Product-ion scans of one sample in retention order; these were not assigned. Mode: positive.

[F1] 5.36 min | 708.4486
{"mz": [708.4455,649.4959,525.5057,621.3426,88.1141,648.4916,691.3668,524.5043,691.4872,495.5030], "intensity": [100,33,19,10,10,4,3,3,2,1]}

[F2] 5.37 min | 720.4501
{"mz": [500.4847,518.4917,690.9964,621.3444,184.0728,680.4315,461.7891,691.4886,280.2669,654.4257], "intensity": [100,99,85,62,39,28,24,20,18,15]}

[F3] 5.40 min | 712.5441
{"mz": [701.5599,664.4716,184.0735,540.4758,702.5662,59.0635,653.4541,665.4772], "intensity": [100,31,30,15,12,5,4,3]}

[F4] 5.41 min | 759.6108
{"mz": [701.5588,184.0731], "intensity": [100,35]}

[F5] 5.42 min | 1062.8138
{"mz": [701.5594,1062.8242,723.5378,724.5474,184.0729,616.4173,665.4589,616.1864,700.4788,725.5385], "intensity": [100,76,72,24,21,11,11,11,9,5]}

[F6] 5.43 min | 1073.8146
{"mz": [723.5377,1073.8165,664.4728,724.5485,540.4816,1013.6124], "intensity": [100,55,15,9,6,3]}

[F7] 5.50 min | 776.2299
{"mz": [776.2323,371.0990,355.0700,445.1181,717.4410,429.0891,593.4519,281.0507,741.1998,184.0733], "intensity": [100,32,30,21,19,19,17,15,14,13]}

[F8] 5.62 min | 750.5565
{"mz": [750.5606,691.4861,567.4922,566.4953,690.4818,724.5173,184.0706,692.5654], "intensity": [100,20,14,2,2,1,1,1]}

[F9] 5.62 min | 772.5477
{"mz": [772.5481,712.5469,184.0729,711.5497,652.4816,496.3484,653.4700,653.4511,713.4562,653.4937], "intensity": [100,17,14,2,2,1,1,1,1,1]}

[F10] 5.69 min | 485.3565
{"mz": [467.3578,59.0635,450.4373], "intensity": [100,80,37]}

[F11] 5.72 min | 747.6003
{"mz": [747.6055,184.0735,689.5654,741.5659,465.3502,742.5576,730.5029,729.6013,730.5712,730.5333], "intensity": [100,38,20,7,7,4,3,3,2,2]}

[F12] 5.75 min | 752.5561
{"mz": [693.4471,569.4548,547.4725,146.9819], "intensity": [100,75,19,10]}

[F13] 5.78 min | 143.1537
{"mz": [143.1548,59.0636,101.1091,84.0836,102.0932,60.0477,125.1053], "intensity": [100,12,11,5,5,2,1]}

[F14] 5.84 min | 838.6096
{"mz": [780.5520,838.6064,184.0728,820.6151], "intensity": [100,34,12,3]}

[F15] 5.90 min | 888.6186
{"mz": [830.5690,888.6244,184.0726,628.5375], "intensity": [100,19,12,3]}

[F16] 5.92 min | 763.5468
{"mz": [705.5781,763.5507,184.0730,725.5514,703.5765,704.5703,622.4929,185.0764,666.4747,733.5380], "intensity": [100,44,26,16,13,10,8,6,6,6]}

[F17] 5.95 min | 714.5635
{"mz": [703.5721,573.4862,184.0719,666.4808,542.4871,704.5775], "intensity": [100,36,36,28,19,13]}

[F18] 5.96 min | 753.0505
{"mz": [725.5533,703.5720,184.0719,753.0477,666.4826,726.5579,542.4942,704.5801,619.4777,743.4555], "intensity": [100,71,38,31,25,20,15,14,11,9]}

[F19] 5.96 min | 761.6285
{"mz": [703.5751,184.0728], "intensity": [100,27]}

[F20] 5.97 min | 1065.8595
{"mz": [703.5748,725.5565,1065.8446,704.5737,184.0726,666.4806,542.4971,726.5403], "intensity": [100,62,44,15,13,9,3,3]}

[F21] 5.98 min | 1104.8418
{"mz": [1104.8334,725.5574,703.5735,726.5562,704.5754,667.4893,727.5692,781.5528,184.0714,666.4705], "intensity": [100,60,45,44,21,12,12,8,7,6]}

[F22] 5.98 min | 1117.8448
{"mz": [1117.8383,725.5552,726.5585,703.5683,704.5683,727.5553,666.4899,184.0726,667.4898,805.5563], "intensity": [100,54,45,32,15,13,12,8,7,5]}

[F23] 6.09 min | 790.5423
{"mz": [790.5515,782.5664,649.5190,184.0725,780.5579,607.4659,783.5706,781.5562,703.5784,731.4617], "intensity": [100,27,16,15,5,5,4,4,4,4]}

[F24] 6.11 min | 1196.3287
{"mz": [1196.3251,804.5536,805.5564,782.5706,806.5715,828.5524,807.5782,803.5333,783.5670,751.5743], "intensity": [100,44,25,21,13,11,9,7,6,5]}

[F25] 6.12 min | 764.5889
{"mz": [706.5377,623.5016,184.0732,729.5905,579.5370], "intensity": [100,56,36,6,5]}

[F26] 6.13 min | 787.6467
{"mz": [729.5891,184.0724,727.5719], "intensity": [100,30,4]}

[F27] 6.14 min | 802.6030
{"mz": [744.5530,743.4609,619.4674,184.0728,219.1739], "intensity": [100,22,20,20,4]}

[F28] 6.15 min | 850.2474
{"mz": [850.2491,355.0692,371.1035,445.1193,815.2181,429.0891,281.0500,341.0190,503.1108,184.0750], "intensity": [100,38,28,23,16,13,9,9,8,5]}

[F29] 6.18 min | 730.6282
{"mz": [184.0731,185.0763,712.5836], "intensity": [100,23,6]}

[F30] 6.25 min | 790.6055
{"mz": [732.5512,184.0733,782.5684,649.5197,758.5731,605.5456], "intensity": [100,82,32,13,3,3]}

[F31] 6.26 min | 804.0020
{"mz": [783.5728,782.5671,184.0733,784.5735,745.4774,621.4852,185.0764,599.5046], "intensity": [100,89,59,51,32,29,7,3]}

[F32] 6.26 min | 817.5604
{"mz": [806.5666,184.0733,759.5725,807.5701,808.5787,769.4745,809.5841,645.4794,783.5736,717.5883], "intensity": [100,65,49,25,19,18,15,15,12,12]}

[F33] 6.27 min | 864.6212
{"mz": [806.5673,864.6210,184.0732], "intensity": [100,27,11]}

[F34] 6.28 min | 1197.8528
{"mz": [806.5677,782.5729,807.5680,783.5709,804.5479,1197.8434,805.5555,184.0732,832.5947,829.5686], "intensity": [100,100,64,47,33,27,21,18,13,10]}

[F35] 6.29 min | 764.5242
{"mz": [623.5043,764.5325,579.5353,184.0735], "intensity": [100,94,38,7]}

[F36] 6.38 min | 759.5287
{"mz": [184.0726,185.0748,757.1448,125.0001,184.9621,86.0981,497.3433,184.8560], "intensity": [100,39,16,11,6,5,4,4]}

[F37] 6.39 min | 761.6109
{"mz": [184.0729,185.0760,186.0774,187.0803,759.1401,124.9996], "intensity": [100,53,41,6,4,3]}

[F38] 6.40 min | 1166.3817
{"mz": [758.5664,782.5688,759.5730,783.5706,184.0736], "intensity": [100,50,12,7,6]}

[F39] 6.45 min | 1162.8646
{"mz": [758.5671,808.5800,759.5703,809.5899,184.0728,784.5827,782.5617,1162.8503,783.5641,760.5748], "intensity": [100,54,53,26,14,12,11,7,6,5]}

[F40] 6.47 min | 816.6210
{"mz": [758.5717,184.0738,808.5872], "intensity": [100,16,6]}

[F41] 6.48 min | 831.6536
{"mz": [772.4980,758.5687,648.5057,184.0740,647.5018,626.5233,771.4919,806.5677,780.5391], "intensity": [100,94,78,41,14,10,8,8,5]}

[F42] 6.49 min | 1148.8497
{"mz": [758.5705,780.5510,1148.8438,781.5576,759.5771,184.0735,747.5833,722.4848,782.5541,784.5861], "intensity": [100,89,60,43,36,11,5,5,4,4]}

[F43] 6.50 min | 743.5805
{"mz": [602.5210,184.0730,601.5160], "intensity": [100,14,8]}

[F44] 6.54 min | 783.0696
{"mz": [184.0739,780.5500,185.0772,758.5667,781.5567,759.5700,783.0685], "intensity": [100,9,9,9,8,7,5]}

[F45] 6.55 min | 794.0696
{"mz": [785.5863,784.5825,786.5881,184.0732,780.5523,185.0767], "intensity": [100,65,55,26,4,3]}

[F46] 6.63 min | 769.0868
{"mz": [184.0739,753.5908,731.6066,185.0764,694.5156,628.5278,747.4908,186.0782,627.5264,570.5250], "intensity": [100,77,51,21,18,12,10,9,9,8]}

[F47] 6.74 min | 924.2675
{"mz": [924.2657,355.0708,429.0885,371.1064,445.1197,371.0922,281.0512,889.2119,341.0166,864.5364], "intensity": [100,25,21,18,13,8,7,6,6,4]}

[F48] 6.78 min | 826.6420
{"mz": [768.5895,826.6369,184.0734], "intensity": [100,31,13]}

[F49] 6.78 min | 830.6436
{"mz": [772.5845,184.0733,743.5786,771.4990,647.5004], "intensity": [100,23,17,10,9]}

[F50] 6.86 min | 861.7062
{"mz": [760.5831,761.5885,184.0737,762.5907], "intensity": [100,26,23,7]}

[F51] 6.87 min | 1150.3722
{"mz": [760.5839,1150.3572,761.5899,744.5906,745.5953,782.5597,780.5691,779.5973,184.0714,762.5955], "intensity": [100,60,53,52,47,42,34,21,20,18]}

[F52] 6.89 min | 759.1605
{"mz": [184.0733,185.0755], "intensity": [100,16]}

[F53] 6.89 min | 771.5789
{"mz": [184.0733,760.5834,185.0766,723.4949,599.5012,761.5865], "intensity": [100,62,15,9,6,5]}

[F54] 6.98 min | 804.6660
{"mz": [804.6652,184.0736,786.6449,185.0750,621.5338,787.6206,781.6079,745.5063,782.5983,782.5659], "intensity": [100,28,4,3,2,2,1,1,1,1]}

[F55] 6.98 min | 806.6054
{"mz": [786.5979,184.0732], "intensity": [100,47]}

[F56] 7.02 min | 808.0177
{"mz": [787.6039,786.5998,788.6083,184.0735,749.5096,625.5178,185.0762,603.5323], "intensity": [100,76,47,45,27,20,4,4]}

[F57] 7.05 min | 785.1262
{"mz": [184.0732,185.0765,783.5666,761.5815,782.5677,760.5877], "intensity": [100,10,10,7,7,6]}

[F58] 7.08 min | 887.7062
{"mz": [786.5983,787.6044,887.7054,184.0722,788.6075], "intensity": [100,30,14,13,7]}

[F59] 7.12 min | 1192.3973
{"mz": [786.5982,787.6042,810.5948,788.6024,811.6046,812.6149,809.5896,808.5820,184.0744,789.6025], "intensity": [100,72,47,33,25,24,17,13,12,6]}

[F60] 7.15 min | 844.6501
{"mz": [786.6014,844.6523,184.0736], "intensity": [100,22,11]}

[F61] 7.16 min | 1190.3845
{"mz": [808.5804,786.5992,1190.3842,809.5869,787.6027,774.6050,749.5071,184.0746], "intensity": [100,91,63,11,10,7,7,6]}

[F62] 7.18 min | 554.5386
{"mz": [536.5314,265.2722,554.5428,264.2672,266.2753,518.5210,283.2820], "intensity": [100,31,22,21,16,8,4]}

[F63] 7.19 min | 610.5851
{"mz": [610.5775,575.4948,593.5057,283.2619,369.3515,337.2663,313.2681,59.0636,338.2761,336.2591], "intensity": [100,80,14,11,10,6,5,5,5,5]}

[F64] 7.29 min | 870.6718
{"mz": [812.6153,870.6661,184.0729], "intensity": [100,22,11]}

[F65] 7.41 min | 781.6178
{"mz": [781.6136,722.5446,640.5724,598.5525,184.0728,639.5649,492.3428], "intensity": [100,19,13,10,1,1,1]}

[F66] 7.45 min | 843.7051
{"mz": [785.6522,843.6987,184.0729], "intensity": [100,21,16]}

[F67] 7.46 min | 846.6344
{"mz": [788.6147,846.6413,184.0734], "intensity": [100,83,19]}

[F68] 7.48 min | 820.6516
{"mz": [762.5997,184.0732], "intensity": [100,27]}

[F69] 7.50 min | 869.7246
{"mz": [811.6660,869.7122,184.0730], "intensity": [100,16,15]}

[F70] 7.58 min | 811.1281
{"mz": [184.0734,788.6179,752.5248,751.5250,627.5325,628.5364,793.6512], "intensity": [100,12,9,9,8,6,4]}

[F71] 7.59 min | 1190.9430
{"mz": [833.6478,788.6171,807.6367,811.6010,786.6573,785.6420,810.5812,184.0740,811.6630,821.6224], "intensity": [100,88,86,84,72,64,52,51,48,46]}

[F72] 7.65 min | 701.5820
{"mz": [184.0726,59.0644,333.1989,369.3444,371.3680,256.2560,428.3105,683.6036,337.2742], "intensity": [100,52,27,22,14,12,8,5,3]}

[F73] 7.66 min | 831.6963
{"mz": [831.6904,184.0730,773.6481,813.6879], "intensity": [100,25,21,1]}

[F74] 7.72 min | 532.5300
{"mz": [515.4133,532.5305,329.2147,151.0961,143.0163,515.3648,89.0620,333.2980], "intensity": [100,65,31,29,26,4,4,3]}

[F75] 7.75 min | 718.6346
{"mz": [184.0723,100.1123,577.5165,658.4759,577.5068,185.0758,369.3568], "intensity": [100,87,10,7,6,5,4]}

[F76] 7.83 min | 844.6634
{"mz": [786.5980,184.0726,785.5422], "intensity": [100,12,12]}

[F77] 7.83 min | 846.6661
{"mz": [788.6166,184.0731,787.5569,684.6457], "intensity": [100,17,10,3]}

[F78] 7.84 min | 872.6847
{"mz": [814.6644,184.0728,813.6884], "intensity": [100,20,3]}

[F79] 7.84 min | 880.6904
{"mz": [822.6348,880.6780,184.0711,820.5520,820.7057], "intensity": [100,54,12,5,4]}

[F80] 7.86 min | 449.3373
{"mz": [449.3385,419.3120,59.0626,262.2499,432.3137,162.9451,419.8085,162.9590,420.3075], "intensity": [100,88,57,25,11,9,7,5,4]}

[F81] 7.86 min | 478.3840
{"mz": [88.1131,426.3149,409.3152], "intensity": [100,6,3]}

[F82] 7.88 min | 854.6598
{"mz": [854.6594,796.6182,184.0724,794.5634,794.6071,794.6645,813.6707,809.6516,794.5267,835.6749], "intensity": [100,49,13,3,3,3,2,2,2,2]}

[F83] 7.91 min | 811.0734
{"mz": [751.5779,792.6744,184.0723,627.5914,630.6266,264.2700,750.5737,648.6340,628.6029,793.6556], "intensity": [100,94,83,73,36,32,22,22,19,18]}

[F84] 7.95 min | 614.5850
{"mz": [579.5258,340.2927,314.2769,341.2958,315.2793,313.2741,339.2890,597.5360], "intensity": [100,22,21,17,13,12,9,7]}

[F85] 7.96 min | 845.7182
{"mz": [787.6685,845.7189,184.0729,787.5944], "intensity": [100,21,17,4]}

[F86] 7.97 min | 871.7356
{"mz": [813.6844,184.0731,871.7370], "intensity": [100,16,15]}

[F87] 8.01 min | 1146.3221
{"mz": [1146.3185,355.0693,371.1013,1111.2892,429.0884,445.1192,835.6672,503.1065,341.0179,281.0512], "intensity": [100,12,11,10,10,9,4,3,3,3]}

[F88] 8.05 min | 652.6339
{"mz": [311.2957,617.5448,355.2850,297.2763,634.6127,379.2842,575.5004,435.3515,617.5682,603.5319], "intensity": [100,92,81,73,63,59,43,39,37,18]}

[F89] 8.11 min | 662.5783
{"mz": [627.5378,662.5866,341.3069,645.5427,645.5629,287.2329,361.2783,337.2649,339.3027,161.1293], "intensity": [100,77,61,24,23,13,12,8,6,3]}

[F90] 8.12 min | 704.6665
{"mz": [704.6634,184.0722,59.0643,370.3535,369.3546,686.5526,628.5927,185.0747,687.5739,503.2982], "intensity": [100,33,10,9,6,4,4,3,3,2]}

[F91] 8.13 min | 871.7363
{"mz": [813.6834,871.7347,184.0733], "intensity": [100,16,15]}

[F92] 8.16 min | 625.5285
{"mz": [625.5234,59.0620,590.5319,607.6044,576.5453,257.1099,590.5634,590.5122], "intensity": [100,18,13,6,6,4,3,2]}

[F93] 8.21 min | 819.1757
{"mz": [814.6893,801.6860,802.6892,813.6901,184.0738,819.1720,764.6020,776.5915,777.5901,765.6034], "intensity": [100,100,98,87,83,72,29,26,21,17]}

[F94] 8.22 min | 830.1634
{"mz": [823.6650,824.6661,830.1624,811.6772,184.0733,776.5887,764.5952,812.6880,777.5937,765.5975], "intensity": [100,93,62,21,20,20,18,18,16,15]}

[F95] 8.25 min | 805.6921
{"mz": [805.6917,184.0735,801.6863,787.6708,185.0775,186.0783,622.4824,764.5721,746.4778,802.6891], "intensity": [100,13,7,6,5,4,2,2,2,1]}

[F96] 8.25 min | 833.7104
{"mz": [833.7043,184.0731,798.6732,774.5770,385.2708,386.2793,650.5811,448.3572,775.6423,449.3600], "intensity": [100,17,10,5,3,3,2,2,2,2]}

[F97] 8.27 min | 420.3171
{"mz": [420.3228,411.3105,325.0406,313.0042,385.3457,264.2707,162.9456,309.0424,222.0228,392.3224], "intensity": [100,42,35,25,21,13,13,9,6,5]}

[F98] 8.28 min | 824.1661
{"mz": [764.5908,765.5932,640.6003,824.1655,641.6009,184.0719,813.6787], "intensity": [100,88,67,41,37,15,4]}

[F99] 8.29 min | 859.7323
{"mz": [801.6841,859.7337,184.0720], "intensity": [100,20,17]}

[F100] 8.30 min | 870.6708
{"mz": [870.6666,812.6157,810.6538,783.5761,794.6807,184.0731,632.6329,811.5590,812.6931,835.6730], "intensity": [100,44,11,9,8,7,6,6,5,5]}

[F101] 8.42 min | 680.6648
{"mz": [680.6641,381.3010,383.3134,59.0636,663.4500,463.3772,519.4390,491.4102,607.3912,603.5317], "intensity": [100,19,15,14,14,10,7,6,5,5]}

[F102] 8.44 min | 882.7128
{"mz": [847.6837,824.6566,547.4740,822.7079,184.0736,822.5778,852.6564,545.4568,567.4331,865.7188], "intensity": [100,52,33,23,15,15,10,10,9,8]}

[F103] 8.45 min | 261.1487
{"mz": [98.9771,158.9966,99.9784,201.0230,160.0307,139.9996,141.0015,159.0308,201.0654,159.9989], "intensity": [100,62,38,36,32,30,28,28,25,24]}

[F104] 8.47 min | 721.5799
{"mz": [604.6013,622.6108,264.2664,580.5318,370.3555,586.5937,59.0633,630.6069,661.5096,236.2357], "intensity": [100,27,14,13,11,10,10,10,9,8]}

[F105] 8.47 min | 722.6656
{"mz": [369.3510,687.5706,605.6024,319.2251,301.2151,623.6172], "intensity": [100,13,12,8,4,3]}

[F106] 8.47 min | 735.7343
{"mz": [735.7338,88.1136,630.6108,184.0715,648.6348,264.2703,636.6293,282.2775,630.6385,370.3617], "intensity": [100,25,24,14,10,6,4,4,4,4]}

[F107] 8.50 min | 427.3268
{"mz": [427.3265,418.3242,162.9466,264.2677,406.3412,185.1167,184.0726,222.0238,286.6857,101.1184], "intensity": [100,30,16,10,4,3,3,2,1,1]}

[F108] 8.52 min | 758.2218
{"mz": [758.2201,184.0734,281.0501,503.1038,429.0873,341.0188,415.0387,355.0678,221.0853,147.0644], "intensity": [100,19,16,10,9,7,6,6,3,2]}

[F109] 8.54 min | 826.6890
{"mz": [815.6996,184.0738,778.6059,808.7060,654.6195,646.6512,816.6938,628.6357,264.2695], "intensity": [100,37,30,27,12,11,6,4,3]}

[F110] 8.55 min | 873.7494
{"mz": [815.6992,873.7466,184.0736,786.6022], "intensity": [100,23,16,4]}

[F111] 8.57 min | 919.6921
{"mz": [919.6833,837.6824,778.6055,654.6157], "intensity": [100,67,16,6]}

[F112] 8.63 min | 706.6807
{"mz": [706.6811,385.3479,411.3485,573.4883,547.4740,433.3334,689.5782,671.5667,409.3316,601.5232], "intensity": [100,55,39,35,32,32,23,22,22,16]}

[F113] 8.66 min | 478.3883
{"mz": [88.1136,478.3918,427.8309,418.8253,427.3285], "intensity": [100,74,26,5,5]}

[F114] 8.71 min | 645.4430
{"mz": [645.4424,460.2852,589.3675,439.2790,345.1562,133.0859,459.2814,411.3092], "intensity": [100,2,2,1,1,1,1,1]}

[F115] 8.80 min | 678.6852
{"mz": [678.6824,643.5589,369.3538,660.6595,580.5471,59.0641,367.3352,279.2910,620.6332,161.1327], "intensity": [100,32,26,14,12,10,6,3,3,3]}

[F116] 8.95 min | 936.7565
{"mz": [936.7521,901.7261,575.5020,601.5157,599.5040,621.4893,878.6978,619.4765,573.4846,645.4891], "intensity": [100,66,22,17,16,8,5,3,2,2]}

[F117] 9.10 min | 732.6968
{"mz": [732.7015,370.3552,369.3537,371.3598,697.5821,184.0736,88.1134,547.3334,328.2372,368.3356], "intensity": [100,88,51,50,39,16,15,8,7,4]}

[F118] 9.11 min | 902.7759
{"mz": [867.7399,815.6998,184.0730,843.6127,585.4886,629.4804,597.4921,589.5194,577.5246,599.5012], "intensity": [100,41,16,12,11,10,9,9,8,7]}

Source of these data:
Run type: pooled QC
Method: positive mode
Data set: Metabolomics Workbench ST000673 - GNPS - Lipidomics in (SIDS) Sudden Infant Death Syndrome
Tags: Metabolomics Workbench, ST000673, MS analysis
